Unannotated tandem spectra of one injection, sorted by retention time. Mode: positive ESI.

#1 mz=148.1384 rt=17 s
68.9878 = 5; 82.0192 = 3; 82.0726 = 3; 84.0509 = 45; 84.0871 = 100; 86.9980 = 11; 87.0484 = 3; 96.9931 = 3; 100.0303 = 4; 100.1187 = 5; 105.0080 = 11; 110.0141 = 5; 123.0181 = 4; 128.0256 = 4; 148.1390 = 38

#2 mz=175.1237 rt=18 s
70.0721 = 100; 84.0885 = 10; 98.0134 = 6; 98.0648 = 6; 113.0744 = 15; 116.0763 = 12; 130.1018 = 13; 131.0236 = 5; 163.9912 = 7

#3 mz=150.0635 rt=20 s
61.0186 = 9; 68.9892 = 29; 69.9890 = 7; 82.0202 = 23; 84.0509 = 25; 85.0899 = 5; 86.9990 = 100; 88.0003 = 13; 96.9947 = 25; 100.0301 = 18; 102.0604 = 5; 105.0089 = 81; 106.0109 = 13; 110.0147 = 26; 118.0410 = 8; 123.0180 = 22; 128.0251 = 43; 146.0346 = 17

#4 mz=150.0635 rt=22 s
61.0180 = 23; 68.9894 = 37; 82.0203 = 16; 84.0502 = 29; 84.0872 = 9; 86.9990 = 100; 87.9995 = 14; 96.9948 = 32; 100.0299 = 15; 102.0600 = 10; 105.0095 = 76; 106.0104 = 11; 110.0147 = 31; 123.0195 = 16; 128.0246 = 36; 133.0384 = 9; 135.0351 = 11; 146.0352 = 15

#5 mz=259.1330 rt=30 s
84.0509 = 14; 84.0874 = 100; 84.9658 = 19; 86.1020 = 51; 130.0558 = 24; 130.0917 = 16; 132.1068 = 24; 142.0557 = 19; 148.0654 = 8; 168.1071 = 18; 170.0867 = 21; 188.0639 = 9; 195.1159 = 48; 213.1296 = 34; 215.1412 = 13; 234.9607 = 9; 236.0481 = 11; 254.0571 = 28

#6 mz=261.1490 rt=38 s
84.0505 = 14; 84.0874 = 57; 86.1025 = 100; 87.1087 = 5; 95.0666 = 5; 102.0609 = 9; 129.1066 = 13; 130.0556 = 21; 130.0907 = 13; 148.0661 = 18; 170.0877 = 6; 195.1181 = 12; 200.1332 = 9; 213.1278 = 5; 215.1406 = 5; 236.0489 = 6; 246.0943 = 10; 254.0590 = 12

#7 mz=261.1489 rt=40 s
84.0514 = 25; 84.0877 = 64; 86.1032 = 100; 87.1066 = 7; 98.9803 = 5; 102.0605 = 12; 120.0862 = 5; 129.1068 = 7; 130.0559 = 31; 130.0927 = 11; 147.1175 = 10; 148.0658 = 31; 168.1073 = 5; 195.1174 = 11; 200.1340 = 8; 215.1451 = 9; 246.0942 = 11; 261.1466 = 5

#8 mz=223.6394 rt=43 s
70.0729 = 7; 84.0503 = 9; 84.0872 = 38; 85.0352 = 11; 86.1030 = 12; 106.0701 = 9; 116.0555 = 18; 130.0924 = 23; 134.0649 = 32; 135.0347 = 7; 144.0497 = 22; 145.0513 = 7; 147.1144 = 7; 161.0494 = 7; 162.0598 = 100; 163.0626 = 7; 164.0387 = 8; 178.0778 = 21

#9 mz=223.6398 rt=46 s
84.0879 = 18; 85.0367 = 5; 86.1026 = 9; 116.0565 = 16; 120.0860 = 8; 130.0916 = 11; 134.0646 = 22; 135.0367 = 9; 136.0443 = 6; 144.0500 = 17; 147.1197 = 5; 153.0482 = 6; 161.0524 = 8; 162.0593 = 100; 163.0642 = 10; 164.0403 = 9; 176.9861 = 5; 178.0778 = 14

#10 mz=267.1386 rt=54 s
84.0885 = 14; 103.0602 = 14; 110.0770 = 10; 120.0868 = 100; 123.0518 = 9; 134.9508 = 5; 135.0350 = 7; 136.0812 = 10; 137.0523 = 40; 137.1109 = 6; 146.0661 = 5; 150.0610 = 10; 152.0622 = 30; 153.0669 = 5; 156.0814 = 5; 158.0981 = 5; 176.0215 = 8; 234.9541 = 6

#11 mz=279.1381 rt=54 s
70.0740 = 8; 84.0508 = 6; 84.0857 = 10; 103.0600 = 12; 107.0566 = 5; 120.0863 = 100; 121.0897 = 8; 130.0918 = 8; 136.0792 = 6; 150.0811 = 6; 150.1186 = 5; 151.1289 = 7; 186.0859 = 5; 206.1223 = 16; 213.9278 = 7; 219.1911 = 10; 232.1100 = 5; 235.1844 = 25

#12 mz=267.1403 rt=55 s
84.0860 = 7; 103.0607 = 14; 110.0774 = 16; 116.0747 = 5; 120.0865 = 100; 121.0919 = 7; 122.0743 = 6; 130.0921 = 8; 136.0760 = 5; 137.0509 = 15; 152.0634 = 14; 153.0437 = 6

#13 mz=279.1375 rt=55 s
70.0704 = 7; 84.0894 = 7; 103.0608 = 8; 107.0548 = 6; 110.0778 = 5; 120.0862 = 100; 121.0899 = 5; 130.0941 = 5; 136.0807 = 5; 147.1203 = 7; 151.1287 = 9; 173.0750 = 4; 203.9448 = 4; 206.1249 = 6; 232.1093 = 5; 235.1858 = 18; 235.9548 = 5; 263.9059 = 4

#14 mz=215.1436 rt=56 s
70.0728 = 53; 72.0881 = 31; 84.0883 = 27; 84.9658 = 31; 86.1016 = 7; 110.0738 = 8; 116.0760 = 100; 117.0813 = 6; 125.0749 = 8; 129.1088 = 7; 130.0922 = 6; 140.0070 = 5; 142.9885 = 6; 156.9793 = 7; 158.9332 = 9; 208.9300 = 8; 212.9231 = 6

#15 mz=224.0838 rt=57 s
84.0510 = 7; 84.0870 = 17; 110.0398 = 7; 110.0761 = 8; 130.0703 = 9; 130.0919 = 11; 132.0866 = 20; 134.9462 = 8; 135.0358 = 15; 138.9705 = 10; 153.0456 = 14; 156.9815 = 10; 161.0491 = 13; 162.0605 = 18; 174.9895 = 18; 178.0778 = 100; 179.0604 = 11; 184.9738 = 13

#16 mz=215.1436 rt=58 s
70.0727 = 40; 72.0870 = 43; 84.0867 = 9; 84.9665 = 35; 86.1042 = 6; 95.0583 = 4; 102.9734 = 4; 116.0761 = 100; 120.0858 = 5; 125.0778 = 9; 130.0693 = 4; 130.0924 = 5; 158.9325 = 5

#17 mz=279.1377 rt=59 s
70.0714 = 18; 84.0520 = 7; 84.0862 = 10; 120.0870 = 100; 129.1086 = 8; 136.0804 = 7; 144.0841 = 6; 151.1288 = 15; 170.9696 = 7; 183.9156 = 14; 206.1235 = 11; 213.9288 = 11; 219.1932 = 6; 234.9580 = 10; 235.1850 = 41; 235.9561 = 18; 236.1824 = 7; 236.9602 = 7

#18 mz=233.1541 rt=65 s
72.0885 = 8; 74.0667 = 81; 84.0502 = 9; 84.0870 = 24; 86.1029 = 100; 110.0748 = 7; 120.0870 = 7; 130.0937 = 12; 132.1087 = 32; 140.0070 = 6; 142.1265 = 10; 167.9189 = 8; 176.0308 = 6; 176.9383 = 6; 185.0894 = 10; 187.1482 = 10; 198.9335 = 27; 216.9449 = 24

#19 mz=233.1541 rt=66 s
72.0875 = 7; 74.0670 = 94; 84.0504 = 23; 84.0874 = 15; 86.1029 = 100; 100.0828 = 7; 103.0592 = 8; 120.0866 = 10; 130.0753 = 12; 132.1076 = 37; 140.0084 = 9; 142.1290 = 13; 143.1232 = 7; 169.1410 = 6; 183.9166 = 7; 187.1470 = 10; 198.9320 = 23; 216.9452 = 25

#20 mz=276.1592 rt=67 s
84.0502 = 7; 86.1031 = 8; 107.0545 = 6; 120.0866 = 7; 132.1070 = 5; 147.1165 = 4; 152.9577 = 5; 157.1400 = 6; 198.9343 = 16; 206.1221 = 4; 213.9279 = 9; 216.9462 = 31; 217.9501 = 4; 234.9557 = 100; 235.9533 = 9; 236.9529 = 10; 252.9680 = 19; 253.9705 = 4

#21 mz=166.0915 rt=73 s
79.0605 = 7; 84.9661 = 40; 91.0603 = 6; 93.0752 = 10; 95.0563 = 3; 102.9769 = 5; 103.0600 = 91; 104.0631 = 5; 105.0503 = 14; 107.0550 = 4; 118.0718 = 4; 119.0791 = 5; 120.0864 = 100; 121.0878 = 5; 124.9785 = 4; 133.9867 = 9

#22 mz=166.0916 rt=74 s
79.0589 = 5; 84.9658 = 33; 91.0607 = 6; 93.0764 = 5; 95.0544 = 3; 102.9773 = 4; 103.0603 = 75; 104.0651 = 5; 105.0499 = 13; 119.0798 = 5; 120.0864 = 100; 121.0883 = 5; 133.9849 = 7

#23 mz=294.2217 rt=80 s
72.0880 = 10; 84.0859 = 13; 102.0643 = 5; 103.0578 = 5; 107.0551 = 39; 120.0859 = 59; 130.0922 = 7; 132.0886 = 10; 147.0483 = 8; 149.0637 = 9; 151.0432 = 7; 159.0969 = 14; 204.0050 = 11; 206.1227 = 100; 207.1234 = 9; 222.0109 = 10; 269.9278 = 6; 277.1942 = 14

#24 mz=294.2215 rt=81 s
72.0881 = 16; 107.0552 = 30; 110.0774 = 5; 120.0865 = 52; 121.0912 = 5; 130.0587 = 5; 130.0924 = 7; 132.0862 = 7; 144.0852 = 6; 147.0490 = 9; 147.1181 = 5; 149.0633 = 10; 159.0982 = 9; 204.0009 = 8; 206.1215 = 100; 207.1258 = 8; 232.9324 = 5; 277.1969 = 13

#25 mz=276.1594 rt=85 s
84.0491 = 4; 84.0889 = 5; 86.1016 = 12; 107.0545 = 5; 119.0539 = 6; 120.0877 = 4; 132.1076 = 8; 136.0814 = 18; 143.1229 = 11; 146.0175 = 4; 183.9166 = 4; 198.9355 = 16; 213.9259 = 4; 216.9464 = 26; 234.9566 = 100; 235.9549 = 6; 236.9557 = 8; 252.9681 = 17

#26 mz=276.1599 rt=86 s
86.1026 = 14; 91.0608 = 4; 107.0514 = 4; 116.0762 = 4; 117.0713 = 4; 132.1080 = 19; 136.0815 = 22; 143.1228 = 10; 152.9607 = 5; 158.9316 = 6; 189.1302 = 5; 198.9342 = 20; 212.9254 = 7; 216.9451 = 34; 234.9553 = 100; 235.9580 = 6; 236.9572 = 8; 252.9678 = 22

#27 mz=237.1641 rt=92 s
72.0887 = 12; 84.0885 = 6; 107.0552 = 36; 130.0703 = 5; 150.0646 = 5; 167.9232 = 9; 168.9315 = 10; 169.9361 = 8; 180.9234 = 5; 183.9205 = 7; 185.9317 = 11; 186.9386 = 7; 198.9318 = 25; 203.9399 = 6; 216.9451 = 33; 218.9373 = 6; 220.1361 = 13; 234.9553 = 100

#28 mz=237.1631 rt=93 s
107.0548 = 81; 121.0709 = 7; 149.0590 = 6; 168.9274 = 10; 169.9346 = 8; 174.9912 = 13; 178.9243 = 8; 183.9164 = 9; 198.9363 = 25; 200.9285 = 8; 201.9289 = 13; 203.9426 = 9; 204.9526 = 8; 216.9438 = 33; 217.9453 = 12; 218.9398 = 7; 220.1406 = 16; 234.9537 = 100

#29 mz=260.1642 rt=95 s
72.0872 = 9; 84.0864 = 20; 86.1036 = 13; 101.0770 = 14; 130.0935 = 7; 132.1067 = 9; 189.0477 = 8; 194.9141 = 9; 196.1761 = 7; 198.9319 = 13; 212.9211 = 8; 216.9433 = 22; 218.9406 = 8; 230.9375 = 18; 234.9559 = 100; 236.9557 = 13; 244.9355 = 7; 252.9657 = 20

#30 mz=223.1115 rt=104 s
84.0859 = 6; 103.0598 = 8; 108.0756 = 9; 110.0793 = 7; 120.0866 = 100; 121.0898 = 8; 130.0947 = 5; 134.9446 = 4; 138.9680 = 5; 146.0682 = 14; 152.9551 = 6; 159.0839 = 6; 174.9906 = 8; 176.9875 = 9; 179.0071 = 5; 184.9743 = 5; 185.0854 = 8; 186.0942 = 14

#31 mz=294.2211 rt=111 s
72.0879 = 14; 84.0883 = 10; 86.1014 = 7; 107.0546 = 48; 110.0770 = 18; 120.0870 = 8; 127.1034 = 8; 130.0907 = 7; 147.0488 = 10; 149.0628 = 6; 162.0604 = 7; 206.1226 = 100; 207.1241 = 9; 215.1220 = 17; 257.1441 = 9; 275.1562 = 14; 277.2001 = 12; 294.2239 = 8

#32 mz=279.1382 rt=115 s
70.0743 = 8; 84.0883 = 4; 84.9655 = 3; 91.0599 = 18; 100.0825 = 6; 107.0559 = 4; 116.0761 = 31; 119.0543 = 27; 120.0865 = 10; 134.9469 = 5; 136.0810 = 100; 137.0840 = 10; 167.9213 = 5; 168.9270 = 3; 234.9544 = 5; 235.9532 = 11; 236.9541 = 4

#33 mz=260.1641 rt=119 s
86.1030 = 25; 120.0856 = 8; 129.1093 = 7; 130.0920 = 12; 132.0850 = 9; 132.1079 = 30; 143.1240 = 15; 159.0970 = 7; 170.0639 = 8; 189.1303 = 15; 198.9344 = 26; 212.9229 = 19; 216.9441 = 19; 230.9342 = 12; 234.9557 = 100; 236.9530 = 12; 248.9454 = 15; 252.9634 = 13

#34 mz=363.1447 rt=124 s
72.0864 = 5; 84.0503 = 6; 86.0421 = 10; 111.0595 = 5; 150.0616 = 8; 167.1080 = 7; 176.0720 = 5; 188.0825 = 5; 232.1108 = 10; 260.1039 = 31; 278.1189 = 23; 279.1189 = 6; 304.0958 = 100; 305.0984 = 12; 337.2089 = 9; 338.9145 = 6

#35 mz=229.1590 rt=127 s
69.0782 = 6; 70.0719 = 19; 84.0867 = 5; 86.1027 = 49; 87.1062 = 5; 116.0761 = 100; 117.0789 = 9; 118.9441 = 4; 176.9834 = 8; 185.9759 = 5; 200.9517 = 8

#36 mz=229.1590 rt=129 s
70.0726 = 38; 71.0775 = 5; 72.0875 = 5; 84.9685 = 5; 86.1028 = 85; 110.0761 = 9; 116.0758 = 100; 128.9526 = 5; 152.9617 = 5; 158.9763 = 6; 176.9883 = 5; 191.9472 = 6; 200.9564 = 7; 212.9238 = 6

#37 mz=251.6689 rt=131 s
84.0867 = 11; 84.9650 = 4; 86.1017 = 10; 120.0854 = 10; 156.0908 = 3; 162.0621 = 4; 163.0439 = 4; 182.9995 = 4; 198.9344 = 26; 216.9466 = 34; 217.9446 = 3; 234.9552 = 100; 235.9571 = 14; 236.1311 = 4

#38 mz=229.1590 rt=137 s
69.0768 = 7; 70.0724 = 41; 72.0873 = 5; 84.0876 = 4; 86.1028 = 72; 110.0735 = 4; 116.0761 = 100; 117.0806 = 4; 176.9858 = 4; 200.9532 = 4

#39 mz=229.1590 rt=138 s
69.0771 = 9; 70.0717 = 29; 84.0870 = 4; 86.1032 = 74; 87.1060 = 5; 110.0771 = 4; 116.0761 = 100; 123.0499 = 4; 191.9459 = 3; 200.9503 = 3

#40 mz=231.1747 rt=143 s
70.0723 = 34; 72.0877 = 78; 84.0880 = 6; 86.1027 = 70; 87.1061 = 3; 116.0762 = 100; 117.0790 = 5; 132.1068 = 9

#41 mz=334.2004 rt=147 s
74.0669 = 14; 84.0501 = 13; 86.1026 = 17; 102.0603 = 31; 107.0560 = 8; 112.0809 = 20; 130.0917 = 100; 131.0935 = 9; 132.1067 = 32; 155.0876 = 11; 157.1008 = 17; 173.0977 = 20; 175.1127 = 39; 197.1331 = 10; 203.1078 = 11; 233.1529 = 17; 243.1364 = 9; 272.1652 = 10

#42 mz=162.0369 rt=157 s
89.0446 = 31; 91.0606 = 7; 92.0549 = 3; 105.0503 = 7; 106.0690 = 5; 107.0545 = 9; 116.0325 = 4; 116.0555 = 100; 117.0591 = 16; 128.0309 = 6; 133.0562 = 10; 134.0650 = 31; 143.0434 = 4; 144.0501 = 90; 145.0547 = 19; 146.0649 = 8; 148.0114 = 4; 148.0455 = 4

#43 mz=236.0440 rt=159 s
116.0557 = 11; 119.0547 = 4; 134.0662 = 12; 136.0795 = 4; 144.0503 = 22; 147.0495 = 6; 148.0439 = 7; 162.0603 = 100; 163.0624 = 9; 174.0287 = 7; 190.0528 = 4; 192.0389 = 7; 200.0066 = 4; 202.0213 = 8; 208.0110 = 4; 210.0488 = 9; 220.0348 = 8; 228.0588 = 5

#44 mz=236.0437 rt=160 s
116.0551 = 16; 134.0644 = 14; 144.0502 = 22; 148.0455 = 7; 162.0602 = 100; 163.0627 = 5; 174.0277 = 6; 190.0252 = 4; 190.0544 = 6; 192.0383 = 11; 202.0214 = 7; 208.0101 = 10; 210.0463 = 10; 217.9966 = 5; 218.0144 = 5; 220.0313 = 11; 228.0578 = 8; 233.9879 = 6

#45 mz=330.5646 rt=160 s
134.0650 = 3; 144.0497 = 5; 162.0601 = 100; 163.0632 = 10; 190.0546 = 5; 192.0378 = 5; 202.0219 = 11; 208.0652 = 3; 210.0486 = 7; 220.0324 = 10; 228.0579 = 4; 236.0291 = 4; 238.0429 = 13; 246.0119 = 11; 254.0380 = 5; 256.0529 = 9; 264.0222 = 21; 282.0328 = 32

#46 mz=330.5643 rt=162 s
134.0653 = 4; 144.0498 = 5; 162.0601 = 100; 163.0632 = 9; 174.0276 = 4; 190.0549 = 5; 192.0378 = 5; 202.0219 = 10; 210.0482 = 7; 220.0324 = 11; 228.0580 = 3; 236.0305 = 4; 238.0433 = 12; 246.0116 = 12; 254.0379 = 5; 256.0535 = 9; 264.0221 = 21; 282.0323 = 33

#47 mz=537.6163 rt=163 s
162.0602 = 100; 163.0634 = 10; 190.0548 = 33; 191.0573 = 4; 208.0650 = 45; 209.0680 = 6; 236.0440 = 4; 246.0111 = 11; 264.0219 = 25; 265.0251 = 4; 282.0326 = 41; 283.0360 = 5; 300.0429 = 5; 453.0633 = 72; 454.0667 = 18; 455.0666 = 3; 471.0737 = 16; 472.0772 = 3

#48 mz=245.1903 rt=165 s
86.1027 = 19; 116.0557 = 8; 134.0651 = 8; 144.0498 = 16; 162.0601 = 100; 174.0283 = 8; 184.0108 = 6; 190.0230 = 5; 192.0386 = 14; 200.0071 = 5; 202.0222 = 15; 208.0331 = 5; 210.0484 = 17; 218.0168 = 6; 220.0328 = 17; 228.0591 = 8; 236.0285 = 8; 238.0429 = 19

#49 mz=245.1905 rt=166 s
69.0773 = 5; 84.0871 = 5; 86.1028 = 71; 116.0548 = 8; 134.0659 = 11; 144.0501 = 17; 162.0603 = 100; 163.0635 = 9; 174.0274 = 9; 192.0381 = 9; 200.0057 = 5; 202.0229 = 15; 210.0493 = 18; 218.0165 = 5; 220.0332 = 19; 228.0590 = 7; 236.0292 = 10; 238.0432 = 19

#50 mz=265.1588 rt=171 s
70.0731 = 5; 72.0875 = 21; 84.0865 = 3; 86.1024 = 3; 103.0603 = 11; 110.0760 = 5; 116.0757 = 18; 117.0390 = 4; 120.0863 = 100; 121.0897 = 8; 145.0334 = 18; 149.0657 = 5; 166.0914 = 9; 177.0610 = 21; 221.0618 = 6; 247.0780 = 4

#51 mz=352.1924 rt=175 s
70.0730 = 16; 84.0865 = 21; 86.1026 = 100; 110.0764 = 36; 129.1073 = 39; 130.0922 = 13; 136.0813 = 100; 143.1226 = 34; 147.1175 = 31; 156.0832 = 14; 156.1071 = 12; 165.0591 = 36; 171.1169 = 15; 182.0869 = 69; 193.1027 = 17; 201.1301 = 24; 239.1054 = 29; 261.1611 = 15

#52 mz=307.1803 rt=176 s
70.0721 = 100; 71.0763 = 7; 84.0505 = 9; 84.0870 = 15; 86.1024 = 21; 110.0771 = 30; 112.0925 = 75; 120.0859 = 9; 129.1064 = 11; 130.0924 = 19; 137.0649 = 32; 147.1168 = 9; 156.0823 = 9; 175.1251 = 8; 203.0397 = 31; 221.0474 = 18; 272.1769 = 11; 307.1812 = 21

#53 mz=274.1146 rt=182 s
91.0606 = 37; 105.0758 = 100; 109.0712 = 25; 110.0778 = 21; 119.0560 = 20; 120.0863 = 33; 133.0691 = 39; 137.0651 = 21; 151.0802 = 48; 179.0758 = 20; 202.0218 = 35; 216.9444 = 24; 220.0319 = 45; 228.0449 = 38; 234.9570 = 77; 238.0433 = 41; 248.0292 = 25; 252.9695 = 21

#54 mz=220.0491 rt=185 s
103.0563 = 5; 107.0547 = 19; 110.0761 = 10; 118.0698 = 11; 120.0855 = 8; 121.0696 = 5; 128.0548 = 47; 129.0609 = 9; 130.0704 = 7; 132.0494 = 11; 146.0651 = 100; 147.0639 = 5; 174.0265 = 8; 184.0113 = 24; 186.0279 = 11; 192.0410 = 7; 202.0227 = 37; 204.0405 = 11

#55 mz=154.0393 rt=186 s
91.0610 = 6; 102.0510 = 6; 104.0545 = 9; 117.0633 = 14; 128.0536 = 77; 129.0623 = 100; 130.0699 = 35; 132.0501 = 36; 133.0540 = 12; 134.0289 = 6; 145.0580 = 8; 146.0652 = 42

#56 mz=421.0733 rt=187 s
86.1026 = 14; 120.0874 = 11; 129.1073 = 13; 136.0807 = 29; 146.0660 = 21; 204.0372 = 11; 222.0491 = 13; 230.0169 = 30; 238.0435 = 14; 247.1131 = 12; 248.0282 = 70; 266.0376 = 100; 275.2165 = 11; 276.1994 = 38; 284.0471 = 10; 321.2188 = 19; 339.2310 = 41; 421.0742 = 12

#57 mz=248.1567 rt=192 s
84.0873 = 13; 91.0599 = 10; 103.0601 = 8; 107.0551 = 9; 112.1175 = 18; 113.0760 = 10; 119.0551 = 12; 120.0619 = 7; 131.0544 = 10; 155.1232 = 58; 163.0444 = 5; 179.0907 = 7; 182.0775 = 6; 207.0846 = 5; 210.0718 = 14; 211.0777 = 5; 225.0956 = 100; 226.0992 = 14

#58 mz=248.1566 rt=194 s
84.0872 = 15; 91.0609 = 12; 103.0599 = 6; 104.0677 = 6; 107.0549 = 15; 112.1179 = 19; 113.0769 = 11; 119.0545 = 8; 120.0620 = 8; 131.0546 = 10; 155.1234 = 55; 179.0908 = 7; 182.0773 = 7; 207.0852 = 7; 210.0713 = 15; 211.0782 = 5; 225.0956 = 100; 226.0991 = 13

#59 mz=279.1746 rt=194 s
69.0776 = 7; 84.0874 = 5; 86.1025 = 100; 87.1063 = 4; 103.0602 = 3; 107.0543 = 5; 110.0768 = 5; 120.0864 = 73; 121.0902 = 5; 130.0714 = 3; 131.0554 = 3; 159.0909 = 3; 166.0908 = 11; 175.0393 = 9; 191.0739 = 8; 193.0493 = 25; 209.0434 = 7; 237.0387 = 7

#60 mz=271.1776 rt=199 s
84.0872 = 17; 107.0552 = 100; 108.0583 = 7; 110.0766 = 6; 112.1180 = 36; 113.0769 = 13; 119.0545 = 5; 121.0694 = 8; 129.1443 = 5; 135.0495 = 19; 148.0565 = 6; 150.0728 = 48; 151.0775 = 7; 155.1236 = 53; 163.0814 = 22; 165.0958 = 19; 191.0753 = 43; 206.1223 = 12

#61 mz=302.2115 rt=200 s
69.0778 = 4; 86.1028 = 100; 87.1050 = 6; 107.0554 = 3; 110.0762 = 3; 120.0860 = 4; 132.1075 = 22; 143.1233 = 69; 144.1273 = 4; 159.0965 = 4; 171.1182 = 4; 189.1290 = 8; 218.1593 = 4

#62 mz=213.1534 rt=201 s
79.0610 = 13; 81.0770 = 5; 83.0560 = 6; 91.0603 = 10; 93.0759 = 23; 95.0554 = 4; 97.0681 = 4; 105.0500 = 5; 105.0764 = 5; 107.0916 = 16; 133.1065 = 11; 135.1221 = 100; 136.1262 = 4; 149.1375 = 7; 153.1315 = 4

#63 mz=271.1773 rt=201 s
84.0875 = 18; 107.0546 = 100; 112.1178 = 41; 113.0770 = 14; 120.0874 = 10; 121.0713 = 7; 129.1448 = 10; 133.0712 = 8; 135.0490 = 16; 148.0564 = 9; 149.0648 = 7; 150.0734 = 49; 151.0789 = 10; 155.1234 = 64; 163.0804 = 22; 165.0961 = 23; 191.0756 = 43; 206.1203 = 10

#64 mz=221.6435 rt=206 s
79.0595 = 4; 107.0549 = 100; 108.0555 = 5; 110.0753 = 3; 116.0573 = 4; 123.0482 = 5; 130.0693 = 3; 134.0657 = 6; 144.0512 = 16; 145.0489 = 4; 162.0604 = 57; 163.0633 = 7; 165.0290 = 9; 176.9828 = 5; 185.9792 = 4; 192.0388 = 4; 206.1228 = 11

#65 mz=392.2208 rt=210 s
84.0874 = 7; 86.1029 = 18; 88.0820 = 6; 98.1029 = 16; 110.0771 = 11; 120.0860 = 22; 136.0807 = 7; 143.1235 = 5; 166.0927 = 7; 171.1560 = 8; 199.1492 = 25; 200.0764 = 6; 201.1265 = 10; 235.0049 = 5; 235.1177 = 9; 236.9979 = 6; 319.1765 = 100; 320.1794 = 12

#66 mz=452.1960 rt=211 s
86.1021 = 10; 110.0764 = 8; 120.0861 = 13; 148.0097 = 6; 157.9928 = 7; 174.0241 = 5; 180.1059 = 8; 188.0372 = 8; 206.1225 = 5; 215.1291 = 11; 239.1796 = 7; 260.0596 = 18; 273.1715 = 17; 299.1866 = 54; 300.1885 = 11; 318.1010 = 8; 412.1110 = 5; 452.1947 = 100

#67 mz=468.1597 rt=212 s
86.1027 = 5; 107.0546 = 3; 110.0775 = 3; 137.0663 = 6; 147.0491 = 3; 149.0650 = 2; 159.0960 = 3; 173.0978 = 3; 179.0744 = 2; 206.1230 = 34; 235.1485 = 4; 236.1326 = 17; 250.1476 = 6; 277.1946 = 3; 307.2053 = 4; 324.2330 = 4; 455.2575 = 15; 468.1606 = 100

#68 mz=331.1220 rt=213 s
84.0861 = 8; 86.1030 = 7; 110.0763 = 8; 120.0860 = 8; 121.0681 = 6; 123.0492 = 39; 137.0652 = 6; 147.0506 = 10; 149.0652 = 100; 150.0704 = 6; 152.0764 = 32; 161.0648 = 36; 165.0581 = 7; 170.0868 = 17; 176.1107 = 6; 225.0972 = 6; 259.1197 = 16; 295.0999 = 6

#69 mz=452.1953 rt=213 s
86.1027 = 15; 110.0771 = 9; 120.0859 = 34; 126.0975 = 15; 136.0802 = 12; 157.9936 = 9; 159.1166 = 19; 180.1083 = 18; 188.0420 = 12; 200.1450 = 9; 215.1324 = 10; 239.1798 = 54; 260.0608 = 11; 273.1712 = 22; 299.1866 = 53; 300.1909 = 12; 427.2056 = 14; 452.1932 = 100

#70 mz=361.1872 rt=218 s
110.0765 = 4; 120.0874 = 4; 137.0664 = 4; 289.1664 = 100; 290.1694 = 12; 361.1869 = 67

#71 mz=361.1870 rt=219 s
86.1037 = 5; 110.0767 = 3; 120.0882 = 4; 137.0656 = 7; 289.1658 = 100; 290.1698 = 12; 361.1861 = 69

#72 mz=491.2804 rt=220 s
86.1031 = 15; 98.1025 = 6; 99.0615 = 6; 110.0761 = 13; 116.0755 = 14; 120.0863 = 26; 129.1087 = 5; 136.0817 = 9; 145.0659 = 100; 146.0681 = 9; 159.0973 = 7; 171.1541 = 11; 199.1496 = 45; 201.1289 = 7; 227.1423 = 18; 229.1586 = 9; 263.1425 = 15; 491.2817 = 6

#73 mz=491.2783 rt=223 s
70.0730 = 11; 86.1029 = 37; 98.1030 = 16; 110.0760 = 19; 116.0756 = 18; 120.0860 = 62; 130.0701 = 11; 136.0811 = 22; 145.0665 = 100; 159.0989 = 13; 171.1535 = 14; 199.1490 = 51; 215.1457 = 13; 227.1430 = 15; 233.1689 = 27; 261.1650 = 14; 263.1407 = 34; 469.2186 = 14

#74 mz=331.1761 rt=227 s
259.1556 = 100; 260.1594 = 8; 331.1764 = 87

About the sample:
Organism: Mus musculus
Mass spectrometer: impact
Study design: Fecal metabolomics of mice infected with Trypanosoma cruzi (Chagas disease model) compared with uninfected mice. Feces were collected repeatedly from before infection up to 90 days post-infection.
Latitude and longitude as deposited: 32.84 N, 117.26 W
Health: healthy
Material: feces
Treatment: uninfected control
Time: day 35 post-infection
Infection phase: post
Extract: 50% methanol
Method: LC-MS C18 positive ESI, maXis Impact
